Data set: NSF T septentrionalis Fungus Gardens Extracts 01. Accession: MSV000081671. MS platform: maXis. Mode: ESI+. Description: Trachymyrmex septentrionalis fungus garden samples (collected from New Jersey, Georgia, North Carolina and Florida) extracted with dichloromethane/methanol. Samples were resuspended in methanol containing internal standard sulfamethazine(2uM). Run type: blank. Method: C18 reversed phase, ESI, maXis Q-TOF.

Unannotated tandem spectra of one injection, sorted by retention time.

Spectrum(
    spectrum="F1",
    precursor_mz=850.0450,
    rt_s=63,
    msms=[(512.8069, 4), (522.8848, 4), (532.7222, 4), (559.8967, 3), (586.7676, 5), (646.8096, 5), (646.8680, 11), (675.5594, 4), (692.8714, 6), (693.9647, 6), (774.9763, 4), (807.8138, 3), (808.0007, 100), (808.9999, 12)]
)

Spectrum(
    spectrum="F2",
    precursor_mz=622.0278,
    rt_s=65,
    msms=[(246.0021, 6), (269.9963, 5), (323.1912, 6), (338.9229, 10), (401.9453, 9), (413.9837, 7), (420.4012, 6), (450.8670, 6), (456.9966, 6), (463.7295, 7), (475.9912, 8), (540.0128, 24), (558.0160, 7), (622.0292, 100)]
)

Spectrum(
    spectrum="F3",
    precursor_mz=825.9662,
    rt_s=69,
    msms=[(301.0800, 10), (444.6533, 9), (479.8152, 12), (482.8258, 9), (492.7558, 10), (498.9612, 10), (531.8995, 16), (552.8687, 14), (564.8969, 11), (634.7016, 12), (698.7267, 9), (711.8207, 8), (732.9963, 10), (825.9714, 100)]
)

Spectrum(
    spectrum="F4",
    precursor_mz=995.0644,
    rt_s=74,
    msms=[(295.1694, 16), (343.1562, 8), (540.7745, 12), (616.8844, 11), (660.7578, 10), (696.5493, 9), (716.7938, 11), (717.7314, 10), (752.2740, 16), (756.6610, 10), (765.8246, 8), (877.4691, 9), (922.0213, 100), (923.0083, 56)]
)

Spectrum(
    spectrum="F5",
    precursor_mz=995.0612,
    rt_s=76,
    msms=[(428.7355, 14), (531.5093, 11), (672.8447, 10), (684.7675, 17), (707.8131, 9), (736.8330, 11), (764.8210, 14), (795.6223, 10), (804.0315, 9), (804.9633, 13), (859.8494, 11), (900.8385, 9), (922.0093, 100), (923.0113, 13)]
)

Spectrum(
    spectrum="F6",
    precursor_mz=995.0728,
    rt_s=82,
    msms=[(295.2521, 10), (449.9860, 10), (527.7494, 10), (598.8149, 10), (670.6813, 12), (718.6411, 10), (788.2488, 12), (789.9806, 10), (832.6940, 9), (838.6141, 9), (922.0045, 100), (922.9531, 11), (923.0189, 34), (924.0005, 11)]
)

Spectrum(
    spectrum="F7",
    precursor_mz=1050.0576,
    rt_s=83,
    msms=[(241.0900, 9), (587.7378, 11), (607.9359, 12), (765.2307, 9), (789.1406, 8), (797.6832, 8), (842.4874, 10), (848.9813, 9), (894.4427, 8), (922.0089, 100), (922.4509, 8), (923.0789, 17), (967.6776, 11), (1029.9045, 9)]
)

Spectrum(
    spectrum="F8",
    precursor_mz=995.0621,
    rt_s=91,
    msms=[(327.2315, 10), (330.1767, 15), (611.0748, 9), (636.8007, 12), (679.9255, 16), (695.8007, 11), (721.2292, 17), (775.5147, 9), (800.9805, 11), (818.8619, 15), (870.9869, 10), (922.0063, 100), (922.0665, 23), (923.0134, 49)]
)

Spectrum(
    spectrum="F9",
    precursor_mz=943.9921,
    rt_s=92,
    msms=[(196.0852, 5), (357.2371, 6), (538.9700, 4), (580.8013, 4), (604.9651, 6), (679.1050, 8), (681.9784, 8), (690.7452, 5), (733.8367, 4), (748.9768, 6), (807.8399, 7), (810.0524, 5), (893.1980, 6), (943.9941, 100)]
)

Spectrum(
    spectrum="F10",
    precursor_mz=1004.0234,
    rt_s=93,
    msms=[(447.2946, 13), (458.8906, 16), (539.8546, 9), (594.9025, 8), (595.1273, 10), (606.7285, 8), (607.0361, 9), (709.8865, 7), (715.7180, 7), (784.7169, 10), (802.6199, 7), (810.9337, 9), (943.9921, 100), (945.0195, 8)]
)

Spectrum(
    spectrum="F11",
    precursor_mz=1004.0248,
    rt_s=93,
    msms=[(287.1110, 10), (450.9250, 10), (585.0266, 9), (593.9825, 10), (679.6485, 9), (691.0695, 11), (750.7261, 11), (767.7494, 11), (922.0130, 11), (943.9870, 100), (944.9752, 29), (945.5125, 12), (989.9855, 9), (995.9240, 9)]
)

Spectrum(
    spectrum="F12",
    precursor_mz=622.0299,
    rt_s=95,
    msms=[(343.1877, 6), (397.8119, 7), (415.9829, 14), (417.1419, 6), (429.4384, 6), (437.0802, 8), (468.8967, 6), (475.9898, 7), (488.9292, 6), (494.9492, 9), (520.0216, 6), (539.9954, 19), (558.0136, 6), (622.0317, 100)]
)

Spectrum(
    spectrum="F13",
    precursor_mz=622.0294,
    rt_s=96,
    msms=[(189.9881, 7), (267.9420, 6), (292.9222, 8), (403.3132, 8), (435.0650, 10), (436.4173, 8), (440.9289, 8), (455.9977, 9), (464.9519, 8), (540.0054, 20), (558.0106, 12), (583.1509, 7), (594.9777, 7), (622.0264, 100)]
)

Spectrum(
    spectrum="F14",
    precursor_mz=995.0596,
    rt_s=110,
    msms=[(468.8183, 18), (472.4285, 10), (572.8580, 12), (641.8198, 11), (714.6901, 9), (739.6236, 16), (740.6338, 11), (750.7957, 12), (779.7797, 10), (921.9430, 15), (922.0193, 100), (923.0072, 13), (933.3705, 14), (992.8436, 15)]
)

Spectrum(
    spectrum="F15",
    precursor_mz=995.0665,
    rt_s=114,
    msms=[(397.8718, 13), (524.1445, 12), (572.8797, 10), (728.8446, 9), (789.3282, 10), (789.9838, 12), (794.8233, 14), (839.7720, 11), (847.0346, 12), (918.1046, 13), (922.0045, 100), (922.2079, 9), (922.9980, 28), (954.5194, 12)]
)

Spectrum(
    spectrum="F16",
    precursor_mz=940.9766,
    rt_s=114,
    msms=[(332.9728, 81), (452.9199, 90), (552.8841, 62), (570.7846, 81), (572.8669, 75), (574.7448, 100), (578.7760, 85), (684.8068, 75), (706.7268, 59), (706.9095, 55), (724.0497, 59), (734.1051, 55), (743.1138, 82), (847.9325, 58)]
)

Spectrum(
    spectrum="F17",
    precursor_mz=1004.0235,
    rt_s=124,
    msms=[(634.6558, 15), (678.4343, 9), (698.8003, 9), (704.7077, 11), (732.6811, 13), (740.3055, 16), (758.7971, 11), (811.3398, 10), (820.9509, 12), (921.9631, 10), (925.7161, 11), (943.9913, 100), (944.0535, 25), (945.0057, 29)]
)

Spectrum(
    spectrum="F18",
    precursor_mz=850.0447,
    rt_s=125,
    msms=[(259.1563, 6), (280.9797, 6), (322.3741, 8), (427.1975, 5), (537.6676, 5), (614.8395, 6), (617.8757, 5), (676.0013, 10), (693.9796, 7), (808.0063, 100), (808.4746, 5), (808.9990, 29), (814.1072, 7), (838.6944, 6)]
)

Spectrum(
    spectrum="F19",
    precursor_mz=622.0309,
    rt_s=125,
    msms=[(285.8400, 10), (290.9816, 8), (374.9312, 7), (393.9795, 11), (413.9699, 7), (421.1830, 6), (432.8165, 7), (435.9032, 7), (469.3107, 8), (477.9875, 9), (538.0198, 7), (540.0121, 7), (620.4229, 7), (622.0288, 100)]
)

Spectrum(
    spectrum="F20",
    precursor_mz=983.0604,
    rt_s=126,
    msms=[(281.2075, 8), (357.9956, 12), (386.8981, 8), (420.9794, 11), (458.7616, 10), (513.8469, 12), (525.0097, 9), (690.2322, 8), (724.5459, 9), (852.8379, 13), (922.0145, 100), (923.0275, 29), (924.0472, 10), (943.9783, 8)]
)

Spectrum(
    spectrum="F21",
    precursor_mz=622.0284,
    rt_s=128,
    msms=[(317.9602, 4), (338.8329, 6), (370.9490, 4), (408.9677, 6), (434.8298, 4), (487.8861, 6), (539.0091, 4), (540.0046, 12), (541.0001, 7), (542.0146, 4), (558.0325, 8), (561.2051, 7), (564.9680, 5), (622.0279, 100)]
)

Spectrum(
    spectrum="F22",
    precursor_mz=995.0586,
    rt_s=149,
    msms=[(389.0642, 11), (526.9023, 9), (626.8813, 10), (690.7589, 16), (695.7440, 10), (769.4053, 11), (829.1605, 10), (829.6399, 14), (849.4771, 9), (870.0367, 8), (891.0879, 11), (896.1727, 9), (922.0029, 100), (923.0087, 25)]
)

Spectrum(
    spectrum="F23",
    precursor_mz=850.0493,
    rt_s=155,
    msms=[(467.9804, 5), (503.0265, 5), (504.9427, 5), (531.0396, 5), (545.6562, 5), (598.8760, 5), (619.7230, 6), (621.3235, 11), (649.0584, 6), (696.9166, 6), (808.0037, 100), (808.0792, 6), (809.0048, 21), (810.0166, 10)]
)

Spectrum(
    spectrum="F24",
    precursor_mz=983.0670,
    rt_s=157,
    msms=[(188.8938, 5), (223.0552, 4), (300.0499, 5), (612.7838, 4), (649.2276, 4), (681.8029, 5), (716.6279, 4), (724.3327, 4), (747.9476, 5), (922.0099, 100), (922.0759, 8), (923.0062, 21), (923.1108, 4), (924.0173, 13)]
)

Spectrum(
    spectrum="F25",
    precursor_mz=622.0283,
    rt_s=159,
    msms=[(334.9358, 8), (346.9960, 7), (393.9607, 7), (396.3955, 9), (450.0201, 10), (457.9872, 8), (477.8642, 8), (477.9874, 13), (489.2842, 7), (539.9995, 8), (545.2455, 8), (558.0365, 8), (603.2495, 8), (622.0273, 100)]
)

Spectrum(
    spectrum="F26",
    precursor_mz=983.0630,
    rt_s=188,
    msms=[(361.0029, 4), (374.0125, 7), (400.4578, 6), (566.7418, 5), (671.9485, 5), (678.1284, 6), (684.1418, 6), (698.8269, 5), (770.7666, 6), (894.9592, 6), (922.0104, 100), (923.0171, 21), (924.0121, 12), (943.9863, 9)]
)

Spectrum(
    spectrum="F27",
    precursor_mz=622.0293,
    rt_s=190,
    msms=[(203.0487, 8), (208.0617, 9), (310.9541, 10), (354.9562, 10), (405.0049, 9), (406.9761, 9), (421.0272, 11), (438.9584, 10), (442.9069, 8), (466.9902, 9), (475.9811, 10), (481.4669, 10), (539.9984, 22), (622.0313, 100)]
)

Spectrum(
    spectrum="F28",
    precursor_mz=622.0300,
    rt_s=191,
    msms=[(230.0755, 9), (234.0804, 10), (323.1211, 7), (359.1911, 9), (375.9425, 8), (430.4794, 13), (432.8941, 7), (484.9731, 8), (539.9951, 15), (540.9987, 8), (541.9675, 8), (558.0170, 10), (599.1572, 9), (622.0344, 100)]
)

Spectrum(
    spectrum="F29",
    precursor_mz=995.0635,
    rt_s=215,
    msms=[(245.8484, 10), (490.9254, 9), (589.7069, 9), (641.2065, 10), (655.0801, 10), (661.7524, 8), (693.9174, 12), (746.0272, 8), (759.8511, 10), (798.7449, 9), (800.6458, 9), (802.7045, 9), (922.0057, 100), (923.0208, 19)]
)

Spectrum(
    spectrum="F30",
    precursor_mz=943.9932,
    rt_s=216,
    msms=[(261.8853, 7), (275.1568, 9), (467.2122, 7), (489.4755, 8), (543.2173, 7), (576.9329, 8), (590.9955, 10), (637.8353, 7), (645.5615, 10), (663.9540, 7), (710.7419, 7), (728.5439, 7), (822.0307, 8), (943.9925, 100)]
)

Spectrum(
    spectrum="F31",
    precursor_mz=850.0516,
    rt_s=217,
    msms=[(369.0353, 12), (410.9321, 7), (454.0800, 7), (530.9427, 11), (564.8082, 8), (624.9072, 9), (644.4139, 11), (654.9173, 8), (672.9111, 8), (675.9735, 11), (732.1744, 8), (808.0076, 100), (808.9955, 26), (850.0467, 8)]
)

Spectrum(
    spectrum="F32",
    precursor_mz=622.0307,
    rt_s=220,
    msms=[(346.9542, 14), (385.1930, 14), (391.0289, 16), (405.0362, 11), (417.0784, 11), (459.0077, 11), (475.9811, 18), (477.9943, 15), (540.0021, 14), (541.0375, 14), (543.9370, 12), (590.7810, 15), (599.9271, 16), (622.0363, 100)]
)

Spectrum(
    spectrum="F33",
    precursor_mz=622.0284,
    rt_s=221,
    msms=[(233.0750, 11), (313.0145, 11), (390.3412, 11), (414.7670, 10), (432.0108, 10), (440.8925, 9), (445.9544, 11), (458.9299, 9), (466.7734, 11), (477.9872, 18), (483.0510, 10), (540.0061, 24), (558.0180, 20), (622.0313, 100)]
)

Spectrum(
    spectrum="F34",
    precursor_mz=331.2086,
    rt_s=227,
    msms=[(192.0830, 9), (223.0143, 10), (232.9204, 9), (248.8608, 5), (266.0577, 13), (279.0656, 9), (280.0061, 11), (290.9892, 12), (302.9564, 10), (314.2094, 17), (327.0595, 8), (329.1952, 16), (329.2263, 13), (331.2065, 100)]
)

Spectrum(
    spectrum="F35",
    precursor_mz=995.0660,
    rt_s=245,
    msms=[(309.2032, 14), (522.7939, 12), (600.9315, 13), (638.1083, 22), (649.8237, 12), (678.0925, 14), (801.6652, 17), (864.6925, 14), (883.1956, 12), (922.0016, 100), (922.9966, 13), (923.0340, 16), (923.2249, 12), (924.0076, 17)]
)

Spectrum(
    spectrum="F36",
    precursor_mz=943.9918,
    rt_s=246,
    msms=[(307.1158, 8), (395.4748, 12), (545.9479, 8), (602.9601, 8), (622.4692, 7), (656.2557, 8), (690.7560, 8), (720.9173, 9), (723.9802, 8), (730.1108, 8), (786.5459, 7), (791.0322, 12), (818.7571, 8), (943.9941, 100)]
)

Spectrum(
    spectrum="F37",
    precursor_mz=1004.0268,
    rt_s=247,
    msms=[(290.1758, 12), (367.0197, 13), (524.7902, 14), (535.6734, 12), (654.6542, 11), (670.7782, 11), (671.0062, 17), (676.9211, 10), (707.8925, 9), (739.3497, 9), (790.5752, 15), (943.9875, 100), (944.9953, 17), (946.0000, 14)]
)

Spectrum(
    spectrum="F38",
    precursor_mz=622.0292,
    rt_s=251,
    msms=[(192.9093, 11), (208.9130, 13), (300.9651, 10), (367.9485, 11), (381.1404, 9), (397.0240, 9), (427.1198, 8), (452.9078, 14), (460.0527, 9), (464.9952, 10), (467.8605, 9), (539.9988, 24), (558.0350, 12), (622.0370, 100)]
)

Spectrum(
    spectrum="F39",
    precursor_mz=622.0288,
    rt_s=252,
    msms=[(255.0653, 6), (269.9350, 9), (283.1155, 7), (316.1340, 5), (341.1804, 5), (391.9794, 8), (392.7918, 5), (419.9631, 6), (438.7928, 6), (492.0186, 6), (499.1192, 7), (535.0084, 8), (540.0065, 11), (622.0309, 100)]
)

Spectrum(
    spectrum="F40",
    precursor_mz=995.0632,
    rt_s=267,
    msms=[(602.0210, 15), (637.8689, 13), (640.6132, 16), (659.9367, 15), (661.8970, 15), (672.7281, 12), (717.8454, 13), (740.9248, 12), (794.3017, 20), (838.9194, 17), (922.0105, 100), (922.0992, 20), (922.4796, 14), (923.0150, 26)]
)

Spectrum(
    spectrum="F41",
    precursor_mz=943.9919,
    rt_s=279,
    msms=[(338.8983, 6), (411.0159, 9), (418.0174, 6), (592.8817, 6), (604.1170, 9), (628.0867, 8), (640.8922, 6), (650.8873, 6), (698.8813, 7), (730.9495, 8), (734.9634, 7), (886.5554, 10), (933.0212, 9), (943.9888, 100)]
)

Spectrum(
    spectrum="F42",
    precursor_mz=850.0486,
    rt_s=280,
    msms=[(182.0449, 13), (278.1807, 9), (575.5043, 11), (579.8177, 8), (581.2903, 12), (608.8062, 11), (627.7982, 11), (634.7413, 9), (637.7958, 8), (712.7601, 11), (750.8411, 10), (771.9475, 10), (808.0039, 100), (809.0024, 13)]
)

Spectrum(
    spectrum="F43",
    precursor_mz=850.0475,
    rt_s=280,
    msms=[(234.0902, 8), (239.0266, 9), (453.0313, 12), (510.8021, 10), (537.0876, 9), (556.9344, 8), (573.9644, 9), (576.7026, 9), (597.6877, 8), (598.9735, 8), (649.8249, 8), (747.0574, 8), (808.0058, 100), (809.0030, 18)]
)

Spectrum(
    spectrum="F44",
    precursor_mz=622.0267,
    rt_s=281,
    msms=[(229.9158, 12), (266.9484, 15), (393.0024, 21), (396.9412, 14), (398.7997, 13), (402.8796, 10), (407.0605, 13), (413.9782, 15), (434.0962, 10), (463.4786, 15), (496.3816, 12), (540.0193, 26), (558.0386, 10), (622.0273, 100)]
)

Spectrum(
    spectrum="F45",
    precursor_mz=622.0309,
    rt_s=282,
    msms=[(230.0547, 10), (290.8925, 11), (361.0667, 13), (397.1181, 13), (435.8258, 11), (481.0686, 12), (494.0172, 18), (523.3556, 10), (539.1304, 11), (540.0011, 19), (541.0066, 14), (542.0652, 15), (558.0127, 19), (622.0341, 100)]
)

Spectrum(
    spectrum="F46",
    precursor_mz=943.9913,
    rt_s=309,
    msms=[(338.1041, 11), (365.0219, 12), (407.7995, 8), (424.4698, 6), (644.4803, 8), (645.0125, 8), (655.1149, 6), (678.9987, 6), (701.8000, 6), (709.9173, 7), (711.6913, 12), (746.6299, 6), (778.3490, 6), (943.9869, 100)]
)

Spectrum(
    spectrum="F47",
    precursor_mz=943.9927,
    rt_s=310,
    msms=[(322.8967, 10), (414.7724, 12), (438.8231, 18), (528.7270, 15), (536.4075, 13), (606.8965, 12), (626.8700, 11), (633.7134, 10), (642.9230, 17), (665.6152, 19), (696.7953, 13), (739.9984, 10), (742.3998, 10), (943.9976, 100)]
)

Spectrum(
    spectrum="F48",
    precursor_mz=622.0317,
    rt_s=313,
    msms=[(188.8927, 13), (209.1098, 13), (326.9336, 14), (328.9413, 14), (383.8186, 13), (395.8939, 15), (397.9847, 15), (454.9839, 11), (475.9964, 22), (477.9933, 16), (488.9874, 11), (539.9958, 21), (542.0011, 11), (622.0272, 100)]
)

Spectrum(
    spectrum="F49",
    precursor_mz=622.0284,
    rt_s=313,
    msms=[(209.1145, 8), (210.1209, 7), (229.0336, 8), (359.8924, 11), (368.7823, 6), (396.7951, 9), (402.7711, 9), (441.1320, 17), (457.9710, 8), (470.9204, 7), (540.0057, 27), (560.1997, 11), (567.0791, 8), (622.0295, 100)]
)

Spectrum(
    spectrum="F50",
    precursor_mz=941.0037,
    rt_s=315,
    msms=[(205.1910, 73), (250.9475, 85), (311.2679, 64), (313.0066, 93), (421.1492, 80), (433.2287, 72), (453.9103, 100), (474.1957, 61), (495.9603, 73), (507.9300, 74), (682.6356, 75), (768.5301, 56), (775.8572, 62), (871.8654, 96)]
)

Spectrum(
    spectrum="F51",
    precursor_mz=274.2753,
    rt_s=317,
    msms=[(256.2651, 40), (274.2735, 100)]
)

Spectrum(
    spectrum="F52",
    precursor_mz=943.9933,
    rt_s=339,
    msms=[(192.9987, 11), (300.3047, 13), (329.2275, 11), (587.7026, 9), (594.7977, 10), (628.7712, 12), (654.9108, 12), (663.8028, 11), (682.6281, 15), (715.0272, 11), (756.9805, 9), (840.8989, 11), (924.1959, 13), (943.9809, 100)]
)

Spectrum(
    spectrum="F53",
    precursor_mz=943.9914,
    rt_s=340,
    msms=[(231.0925, 15), (264.9389, 10), (318.2133, 11), (540.8564, 11), (658.0480, 12), (658.8334, 10), (682.6328, 10), (721.2261, 15), (755.0901, 16), (795.1237, 13), (801.0250, 19), (825.0611, 13), (941.1501, 10), (943.9945, 100)]
)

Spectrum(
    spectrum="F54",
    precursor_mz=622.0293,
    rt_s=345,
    msms=[(222.0814, 11), (273.1430, 9), (308.8984, 11), (311.1834, 11), (326.0454, 14), (327.3610, 9), (368.6614, 11), (393.9674, 10), (405.2012, 10), (440.7714, 9), (478.0172, 13), (496.9319, 14), (540.0032, 13), (622.0243, 100)]
)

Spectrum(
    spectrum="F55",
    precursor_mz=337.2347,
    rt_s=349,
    msms=[(193.0427, 10), (202.9479, 4), (245.0657, 11), (251.0646, 8), (256.2584, 6), (264.9084, 9), (281.1406, 8), (289.1277, 7), (319.1909, 5), (337.2323, 100)]
)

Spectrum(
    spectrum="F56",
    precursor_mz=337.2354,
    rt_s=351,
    msms=[(201.0076, 11), (237.9794, 8), (244.8624, 14), (256.1368, 6), (256.2629, 13), (259.0543, 6), (301.0321, 13), (322.1490, 8), (331.2138, 6), (335.2052, 6), (337.2330, 100)]
)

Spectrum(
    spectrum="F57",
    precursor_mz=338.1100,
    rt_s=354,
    msms=[(201.0099, 100), (210.9506, 48), (223.0048, 52), (224.1225, 38), (256.2617, 46), (257.1098, 40), (261.0654, 53), (277.9522, 38), (279.1194, 79), (280.8743, 47), (301.2112, 49), (316.8926, 70)]
)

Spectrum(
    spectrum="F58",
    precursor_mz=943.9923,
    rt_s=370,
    msms=[(369.1628, 9), (430.3470, 9), (435.8975, 8), (563.1501, 8), (579.0284, 9), (626.8007, 10), (664.1348, 8), (677.9817, 9), (683.6026, 11), (712.0188, 8), (733.9910, 9), (785.7886, 16), (877.0043, 12), (943.9872, 100)]
)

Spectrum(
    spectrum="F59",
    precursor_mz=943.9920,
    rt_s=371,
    msms=[(265.0921, 15), (292.9429, 15), (336.9502, 19), (430.1226, 18), (433.6988, 14), (476.2100, 16), (507.4930, 17), (651.8996, 15), (665.6373, 14), (776.0748, 24), (827.4393, 14), (863.0218, 15), (895.0611, 15), (943.9949, 100)]
)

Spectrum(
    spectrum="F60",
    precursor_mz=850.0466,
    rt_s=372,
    msms=[(228.8155, 7), (245.0259, 6), (341.2972, 5), (440.2474, 6), (522.2076, 6), (530.1591, 6), (543.9736, 7), (558.1399, 6), (560.1196, 6), (611.4039, 7), (674.6110, 6), (807.9943, 100), (809.0038, 17), (809.9965, 10)]
)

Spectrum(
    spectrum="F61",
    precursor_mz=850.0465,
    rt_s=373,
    msms=[(276.1014, 10), (300.8876, 11), (360.8889, 10), (410.1736, 9), (440.5237, 9), (508.9877, 10), (519.0715, 9), (520.0019, 9), (586.4871, 9), (586.7608, 13), (732.9239, 10), (807.6913, 10), (807.9989, 100), (809.0110, 23)]
)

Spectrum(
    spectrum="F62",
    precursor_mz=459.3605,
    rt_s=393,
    msms=[(195.0300, 100), (251.8526, 53), (276.8584, 67), (321.7438, 26), (331.0229, 66), (334.8237, 62), (336.0349, 92), (347.0080, 53), (382.1903, 51), (441.1748, 85), (442.8260, 32), (445.2416, 26)]
)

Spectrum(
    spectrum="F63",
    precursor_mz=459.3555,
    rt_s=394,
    msms=[(221.1272, 13), (296.9910, 6), (300.0227, 7), (337.1130, 14), (348.8848, 12), (368.8961, 10), (399.0001, 8), (459.3557, 100)]
)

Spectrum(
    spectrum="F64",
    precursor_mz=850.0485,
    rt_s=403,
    msms=[(246.0478, 18), (299.2580, 12), (405.2845, 14), (608.7839, 11), (647.1384, 14), (651.2552, 15), (698.3234, 14), (756.9566, 12), (762.4679, 15), (776.5016, 12), (790.1828, 12), (807.9995, 100), (808.9918, 30), (814.7083, 12)]
)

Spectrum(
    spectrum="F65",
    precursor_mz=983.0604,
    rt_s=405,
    msms=[(388.9004, 17), (454.1026, 18), (563.5115, 9), (577.5288, 13), (604.0812, 9), (629.7847, 9), (724.0945, 11), (794.1921, 11), (807.4656, 9), (904.9094, 11), (922.0071, 100), (922.9966, 18), (961.1917, 11), (968.9338, 9)]
)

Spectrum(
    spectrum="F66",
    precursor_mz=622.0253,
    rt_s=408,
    msms=[(282.8858, 100), (335.1819, 73), (353.1047, 94), (382.2669, 59), (444.0403, 73), (470.1789, 93), (476.0079, 73), (484.7692, 68), (505.1607, 66), (541.0193, 86), (558.1989, 69), (560.1819, 65), (563.1196, 61), (581.0604, 51)]
)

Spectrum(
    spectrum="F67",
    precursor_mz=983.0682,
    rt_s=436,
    msms=[(256.9692, 15), (357.1749, 12), (369.1355, 17), (472.2762, 14), (605.8406, 12), (709.9885, 14), (769.9830, 13), (826.0826, 11), (835.5179, 11), (862.3771, 15), (922.0135, 100), (923.0039, 25), (924.0260, 11), (979.6523, 12)]
)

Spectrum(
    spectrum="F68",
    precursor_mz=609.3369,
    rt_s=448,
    msms=[(177.1270, 4), (200.0300, 5), (203.1017, 4), (273.0059, 4), (297.2370, 4), (321.2568, 5), (351.0709, 5), (401.2404, 5), (423.1132, 6), (427.1836, 4), (467.3746, 3), (499.1509, 4), (571.7667, 6), (609.3351, 100)]
)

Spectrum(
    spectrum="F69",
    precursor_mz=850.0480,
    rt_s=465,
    msms=[(184.0726, 23), (256.9707, 16), (340.7541, 14), (349.0583, 16), (366.7133, 16), (497.2802, 12), (531.1119, 13), (575.4928, 18), (584.1591, 13), (675.9858, 14), (794.5621, 12), (808.0021, 100), (809.0027, 56), (813.2369, 13)]
)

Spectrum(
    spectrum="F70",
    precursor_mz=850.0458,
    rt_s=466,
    msms=[(201.1598, 12), (226.1322, 16), (313.2710, 12), (379.2198, 13), (397.4045, 10), (415.8313, 10), (542.2270, 11), (561.6630, 9), (569.5199, 12), (589.5200, 28), (619.5396, 11), (808.0005, 100), (809.0134, 28), (846.5123, 12)]
)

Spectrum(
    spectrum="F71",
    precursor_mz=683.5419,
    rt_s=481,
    msms=[(242.1354, 14), (294.0948, 8), (353.2636, 100), (353.3134, 10), (354.2713, 17), (355.2742, 15), (415.1659, 8), (419.2105, 12), (469.2698, 11), (487.3403, 9), (586.5099, 10), (664.6180, 8), (674.7142, 11), (681.4401, 13)]
)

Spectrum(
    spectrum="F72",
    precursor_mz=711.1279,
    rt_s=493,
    msms=[(186.0811, 13), (282.2774, 17), (300.2958, 30), (305.0371, 16), (405.0516, 13), (497.2888, 13), (601.0786, 14), (650.0848, 24), (664.6099, 25), (665.6296, 25), (695.1271, 16), (695.5864, 16), (708.5005, 14), (711.1213, 100)]
)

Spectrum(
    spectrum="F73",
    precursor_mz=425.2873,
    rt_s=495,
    msms=[(203.1443, 9), (219.2245, 7), (302.9200, 12), (306.8462, 8), (310.7557, 5), (341.2267, 5), (378.3709, 6), (422.8226, 8), (425.2919, 100)]
)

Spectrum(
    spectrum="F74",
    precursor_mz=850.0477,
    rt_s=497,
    msms=[(394.1166, 8), (493.9213, 10), (502.3250, 8), (540.1674, 8), (575.3450, 8), (575.5008, 23), (589.5148, 16), (590.5159, 9), (592.2368, 8), (705.9597, 9), (728.3207, 9), (807.9979, 100), (809.0020, 14), (847.6599, 13)]
)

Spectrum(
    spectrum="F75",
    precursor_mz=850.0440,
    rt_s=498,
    msms=[(200.8591, 9), (256.8651, 9), (390.7569, 10), (422.2658, 8), (461.1876, 9), (467.2458, 9), (479.3206, 10), (499.2983, 9), (511.3058, 8), (573.4872, 19), (589.5233, 16), (644.9199, 8), (807.9980, 100), (808.9963, 20)]
)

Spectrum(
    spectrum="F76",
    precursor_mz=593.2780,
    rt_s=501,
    msms=[(184.0751, 13), (195.0986, 8), (198.8769, 8), (240.0560, 10), (353.9078, 8), (458.2818, 8), (499.0501, 9), (532.2422, 9), (533.2533, 28), (534.2558, 12), (559.3743, 9), (591.4165, 12), (591.5654, 10), (593.2728, 100)]
)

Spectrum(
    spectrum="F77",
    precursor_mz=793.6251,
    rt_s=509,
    msms=[(178.1176, 24), (184.0765, 24), (185.1043, 18), (206.1474, 41), (220.1645, 18), (221.1761, 20), (236.1585, 23), (248.1656, 23), (249.1815, 15), (250.1752, 100), (266.1703, 19), (267.1815, 20), (493.7735, 18), (575.5033, 19)]
)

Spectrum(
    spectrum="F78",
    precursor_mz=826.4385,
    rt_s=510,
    msms=[(217.0654, 11), (237.2142, 9), (261.0068, 8), (262.2548, 8), (278.9358, 9), (328.8395, 8), (330.3126, 9), (373.2448, 9), (595.9884, 7), (597.2556, 8), (708.6176, 8), (805.0027, 8), (822.7775, 8), (826.4443, 100)]
)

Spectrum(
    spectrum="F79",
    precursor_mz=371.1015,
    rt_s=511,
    msms=[(220.1188, 8), (225.0410, 8), (266.9967, 35), (268.9816, 28), (269.9765, 11), (281.0524, 15), (285.0077, 100), (286.0117, 24), (299.0597, 40), (300.0581, 8), (303.0195, 31), (323.0162, 10), (331.2244, 9), (333.2582, 9)]
)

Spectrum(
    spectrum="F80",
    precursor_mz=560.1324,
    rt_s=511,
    msms=[(223.0650, 12), (224.0652, 16), (225.0537, 11), (227.0400, 7), (229.0166, 9), (287.0052, 15), (288.0111, 10), (300.0598, 7), (301.0545, 10), (302.0598, 6), (356.0794, 7), (358.0730, 12), (360.0609, 9), (560.1324, 100)]
)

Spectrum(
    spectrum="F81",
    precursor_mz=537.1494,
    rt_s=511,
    msms=[(223.0625, 22), (224.0655, 11), (225.0451, 43), (266.9979, 18), (268.9779, 14), (281.0526, 15), (285.0110, 52), (299.0614, 60), (300.0628, 15), (303.0211, 14), (355.0696, 100), (356.0711, 18), (357.0645, 11), (535.2662, 12)]
)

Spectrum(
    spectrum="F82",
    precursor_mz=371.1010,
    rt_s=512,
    msms=[(266.9985, 69), (268.0029, 19), (268.9827, 38), (279.0550, 13), (280.9565, 14), (281.0497, 50), (283.0289, 15), (285.0150, 100), (286.0099, 46), (299.0633, 88), (300.0584, 24), (301.1680, 14), (303.0212, 36), (310.1470, 13)]
)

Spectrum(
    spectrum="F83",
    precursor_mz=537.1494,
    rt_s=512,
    msms=[(223.0628, 45), (225.0419, 52), (266.9998, 26), (268.9821, 16), (281.0517, 19), (285.0089, 73), (286.0101, 24), (299.0599, 70), (300.0624, 23), (301.0596, 17), (303.0238, 24), (355.0688, 100), (356.0705, 41), (357.0648, 18)]
)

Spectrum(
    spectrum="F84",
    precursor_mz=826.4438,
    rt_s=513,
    msms=[(264.2746, 19), (323.3302, 14), (383.1351, 14), (440.7736, 18), (546.8080, 20), (550.3969, 20), (575.2359, 19), (586.4045, 17), (587.2344, 14), (590.9993, 21), (765.5389, 18), (767.4710, 14), (823.4540, 18), (826.4360, 100)]
)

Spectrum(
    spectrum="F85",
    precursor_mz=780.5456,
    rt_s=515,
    msms=[(184.0746, 100), (185.0745, 10), (207.9967, 8), (341.0157, 6), (515.6630, 5), (575.4991, 7), (577.5151, 7), (591.5471, 5), (597.4868, 14), (598.4789, 7), (599.5091, 5), (600.5016, 5), (687.3865, 6), (721.4659, 5)]
)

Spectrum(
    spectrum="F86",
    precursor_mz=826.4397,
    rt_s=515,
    msms=[(294.1357, 14), (295.1882, 15), (342.3055, 16), (359.9745, 14), (433.0109, 13), (524.9925, 17), (569.6904, 13), (610.5939, 14), (674.2547, 15), (725.5096, 14), (745.2350, 14), (767.5050, 17), (768.6428, 17), (826.4384, 100)]
)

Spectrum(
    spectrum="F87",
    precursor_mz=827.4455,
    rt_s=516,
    msms=[(244.1539, 16), (271.1008, 12), (386.1486, 12), (416.0935, 13), (485.3261, 15), (666.6374, 11), (731.4529, 10), (769.3768, 19), (769.5065, 20), (785.5756, 12), (821.0757, 15), (825.4587, 12), (825.9322, 19), (827.4348, 100)]
)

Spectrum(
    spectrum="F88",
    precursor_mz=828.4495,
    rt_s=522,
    msms=[(181.1143, 15), (184.0742, 20), (225.2093, 13), (239.2450, 14), (366.2932, 15), (428.6917, 12), (455.2757, 11), (456.2960, 14), (552.4955, 12), (690.3876, 11), (767.4841, 16), (825.9539, 24), (826.4405, 100), (828.4462, 81)]
)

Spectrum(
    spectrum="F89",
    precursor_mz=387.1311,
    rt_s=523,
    msms=[(200.9520, 10), (265.0141, 12), (265.1572, 14), (281.0524, 47), (283.0275, 22), (284.0399, 10), (299.0594, 100), (300.0609, 25), (301.0629, 36), (327.2153, 13), (345.2685, 11), (360.1888, 14), (385.2274, 10), (385.2980, 16)]
)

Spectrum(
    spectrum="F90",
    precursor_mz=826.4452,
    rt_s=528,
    msms=[(184.0815, 10), (185.0807, 9), (226.9697, 9), (247.0249, 8), (262.2532, 10), (278.1526, 8), (379.2144, 10), (410.2603, 9), (510.2114, 10), (767.5244, 11), (768.4824, 12), (804.9940, 9), (824.4384, 9), (826.4453, 100)]
)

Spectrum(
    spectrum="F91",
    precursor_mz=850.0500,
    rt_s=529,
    msms=[(187.1574, 16), (275.9717, 15), (282.2768, 23), (407.8460, 14), (451.3086, 14), (521.2910, 14), (548.4735, 14), (552.4996, 15), (589.5206, 20), (605.5056, 15), (609.4863, 15), (676.0078, 21), (808.0132, 100), (808.9943, 18)]
)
